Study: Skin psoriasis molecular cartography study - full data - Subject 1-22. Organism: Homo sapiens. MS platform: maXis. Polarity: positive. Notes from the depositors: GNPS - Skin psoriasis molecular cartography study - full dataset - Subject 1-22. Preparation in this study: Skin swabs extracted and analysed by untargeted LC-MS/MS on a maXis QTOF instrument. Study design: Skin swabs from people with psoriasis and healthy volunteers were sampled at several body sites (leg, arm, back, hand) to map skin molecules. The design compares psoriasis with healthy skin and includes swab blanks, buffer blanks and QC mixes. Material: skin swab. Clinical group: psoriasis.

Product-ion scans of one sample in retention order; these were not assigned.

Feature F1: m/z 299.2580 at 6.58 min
m=299.2572 i=1000, m=163.1516 i=215, m=245.2192 i=200, m=183.1353 i=185, m=214.2219 i=157, m=297.2595 i=157, m=282.2520 i=129, m=113.0937 i=123, m=255.2782 i=120, m=193.1575 i=111, m=95.0891 i=49

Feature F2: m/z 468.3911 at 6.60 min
m=451.3605 i=1000, m=468.3958 i=521, m=133.0863 i=366, m=452.3624 i=290, m=283.1765 i=200, m=257.2462 i=192, m=239.1488 i=124, m=178.1076 i=121, m=427.2053 i=104, m=168.0342 i=101, m=304.1379 i=98, m=387.2271 i=93, m=177.1123 i=88, m=267.1673 i=80, m=415.3213 i=78, m=453.3802 i=78, m=127.1449 i=75, m=282.1913 i=75

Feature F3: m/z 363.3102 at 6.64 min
m=363.3149 i=1000, m=195.1228 i=455, m=133.0845 i=327, m=361.3663 i=173, m=89.0601 i=121, m=196.1290 i=121, m=219.1261 i=109, m=177.1026 i=103, m=308.1947 i=97, m=361.1456 i=97, m=329.2739 i=95, m=344.2464 i=95, m=257.2501 i=89, m=301.2787 i=84, m=237.0828 i=76, m=269.3022 i=66, m=196.0467 i=35

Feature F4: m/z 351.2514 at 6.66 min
m=351.2470 i=1000, m=130.0680 i=193, m=335.2525 i=144, m=230.1344 i=139, m=333.2886 i=130, m=263.1071 i=113, m=271.9506 i=113, m=197.1325 i=102, m=315.1763 i=100, m=331.2977 i=97, m=313.2902 i=77, m=349.2640 i=75, m=184.0758 i=73, m=348.3569 i=64, m=230.8842 i=60

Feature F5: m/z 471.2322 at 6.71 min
m=471.2379 i=1000, m=133.0870 i=150, m=125.0946 i=100, m=453.3318 i=100, m=217.1037 i=93, m=382.1819 i=86, m=311.2944 i=83, m=104.0430 i=76, m=315.1896 i=76, m=151.1108 i=72, m=424.1915 i=70, m=469.3361 i=69, m=402.3102 i=67, m=95.0793 i=66, m=313.2718 i=66, m=195.1185 i=64, m=219.1787 i=62, m=437.3501 i=59

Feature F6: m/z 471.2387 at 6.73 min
m=181.1535 i=1000, m=311.2963 i=1000, m=455.3056 i=1000, m=261.2090 i=898, m=237.1833 i=782, m=275.1729 i=782, m=134.1040 i=768, m=353.3029 i=754, m=207.1709 i=710, m=385.1784 i=710, m=233.1225 i=667, m=424.1933 i=637, m=273.2561 i=609, m=329.2366 i=609, m=396.1956 i=594, m=299.2624 i=493, m=413.2275 i=493, m=352.2995 i=478

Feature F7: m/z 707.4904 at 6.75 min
m=707.4878 i=1000, m=283.2591 i=68, m=379.1820 i=51, m=184.0680 i=50, m=339.2763 i=44, m=177.1195 i=44, m=459.2598 i=43, m=407.2775 i=41, m=444.2068 i=39, m=199.0959 i=38, m=267.1590 i=38, m=369.3018 i=38, m=261.1291 i=38, m=502.0969 i=38, m=186.0953 i=37, m=95.0484 i=36, m=252.9846 i=36, m=705.4131 i=36

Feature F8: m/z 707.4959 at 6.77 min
m=707.4967 i=1000, m=704.5436 i=121, m=351.2444 i=77, m=377.2695 i=66, m=101.0701 i=58, m=377.0400 i=58, m=382.1995 i=55, m=507.3647 i=47, m=163.1078 i=44, m=239.0723 i=43, m=215.1380 i=42, m=203.1263 i=36, m=420.1590 i=36, m=167.0734 i=35, m=625.3076 i=35, m=293.1545 i=35, m=437.2467 i=35, m=445.3376 i=35

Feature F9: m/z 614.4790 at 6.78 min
m=614.4839 i=1000, m=415.2595 i=354, m=89.0591 i=163, m=597.4654 i=147, m=239.1537 i=140, m=133.0881 i=133, m=416.2581 i=130, m=177.1152 i=128, m=283.2549 i=121, m=195.1329 i=95, m=511.3434 i=90, m=205.1134 i=80, m=397.1903 i=77, m=137.1349 i=74, m=391.3252 i=70, m=371.2448 i=69, m=371.2260 i=67, m=413.3391 i=65

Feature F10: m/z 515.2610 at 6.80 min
m=515.2607 i=1000, m=513.3484 i=165, m=399.2874 i=100, m=413.2900 i=61, m=240.1529 i=58, m=259.1395 i=52, m=396.3060 i=52, m=189.1288 i=51, m=367.2968 i=51, m=458.3274 i=50, m=311.2961 i=44, m=371.2595 i=44, m=397.2729 i=44, m=453.3275 i=39, m=342.2553 i=38, m=411.3135 i=38, m=115.0727 i=37, m=142.1008 i=36

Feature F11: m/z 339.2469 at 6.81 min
m=167.0836 i=1000, m=337.2321 i=633, m=199.1468 i=469, m=323.1878 i=431, m=337.1841 i=329

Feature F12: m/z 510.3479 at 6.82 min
m=311.2946 i=1000, m=510.3451 i=435, m=312.2923 i=326, m=327.2031 i=299, m=430.3857 i=119, m=133.0844 i=116, m=178.1212 i=103, m=397.2744 i=84, m=177.1075 i=83, m=108.0947 i=74, m=233.1495 i=73, m=199.1433 i=68, m=244.0826 i=65, m=209.1497 i=64, m=266.2550 i=64, m=430.2455 i=58, m=310.8704 i=57, m=486.3667 i=53
